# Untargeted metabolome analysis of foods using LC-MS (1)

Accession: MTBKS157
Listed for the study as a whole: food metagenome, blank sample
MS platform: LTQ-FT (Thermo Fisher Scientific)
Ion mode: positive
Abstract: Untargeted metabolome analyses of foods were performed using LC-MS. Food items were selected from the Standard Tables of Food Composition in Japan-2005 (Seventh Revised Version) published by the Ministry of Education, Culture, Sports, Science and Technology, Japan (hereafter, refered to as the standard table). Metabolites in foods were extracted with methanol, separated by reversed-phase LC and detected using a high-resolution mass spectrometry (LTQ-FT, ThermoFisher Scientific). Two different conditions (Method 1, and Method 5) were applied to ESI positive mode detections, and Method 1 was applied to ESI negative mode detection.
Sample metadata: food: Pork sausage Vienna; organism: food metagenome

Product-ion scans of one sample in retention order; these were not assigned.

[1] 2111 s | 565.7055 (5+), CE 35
strong (>30%): 555.144 633.694 1971.544
medium (5-30%): 533.733 538.125 551.842 607.215 655.646 658.493 714.675 723.479 1947.166 1997.588 1998.286

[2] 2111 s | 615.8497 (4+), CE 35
strong (>30%): 583.395 740.052 777.378 1984.525 1995.308 1998.506
medium (5-30%): 550.293 555.274 571.853 600.135 600.780 701.555 739.420 778.173

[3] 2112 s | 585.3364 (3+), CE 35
strong (>30%): 524.439 729.230
medium (5-30%): 456.514 500.255 555.895 575.648 576.397 631.371 668.863 720.623 775.922 784.681 785.633 794.541

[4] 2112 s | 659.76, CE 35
strong (>30%): 472.488 602.159 606.771 617.970 622.548 629.764 633.574 634.177 638.409 641.008 642.092 645.643 646.417 647.228

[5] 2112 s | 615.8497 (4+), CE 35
strong (>30%): 583.245 739.727 777.420
medium (5-30%): 550.771 555.024 572.211 576.245 597.317 600.207 604.039 744.309 749.645 1979.302 1984.212

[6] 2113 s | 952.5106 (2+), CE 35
strong (>30%): 550.341 895.837 1354.776 1355.804 1821.788 1893.614
medium (5-30%): 561.328 769.678 818.658 869.104 898.555 1006.524 1343.534 1903.532

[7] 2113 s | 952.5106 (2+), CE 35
strong (>30%): 550.344 818.076 895.156 1343.849 1354.704 1355.764 1844.196
medium (5-30%): 561.413 769.618 868.630 898.662 1006.516 1344.817 1440.843

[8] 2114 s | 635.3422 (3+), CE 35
strong (>30%): 597.201 672.767 769.703 818.313 895.314
medium (5-30%): 513.423 545.660 573.379 669.523 721.222 859.811 868.492 896.192 1871.596

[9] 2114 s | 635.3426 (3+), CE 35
strong (>30%): 721.127 895.316
medium (5-30%): 464.357 481.237 513.324 545.738 597.217 669.141 672.386 769.778 782.355 818.214 859.604 1855.147

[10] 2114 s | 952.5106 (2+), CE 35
strong (>30%): 550.336 895.746 1344.552 1354.713 1355.803 1356.802 1884.825
medium (5-30%): 551.439 818.244 868.883 869.632 899.505 1343.678 1441.817

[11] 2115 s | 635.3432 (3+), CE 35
strong (>30%): 597.432 720.946 721.724 818.227 859.911 895.379 1818.241 1861.601
medium (5-30%): 481.587 513.162 513.824 672.485 769.761 1855.574

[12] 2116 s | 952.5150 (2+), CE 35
strong (>30%): 550.460 895.225 1006.570 1343.884 1354.723 1355.774
medium (5-30%): 561.390 818.083 818.742 868.488 898.472 1093.754 1440.959 1903.573
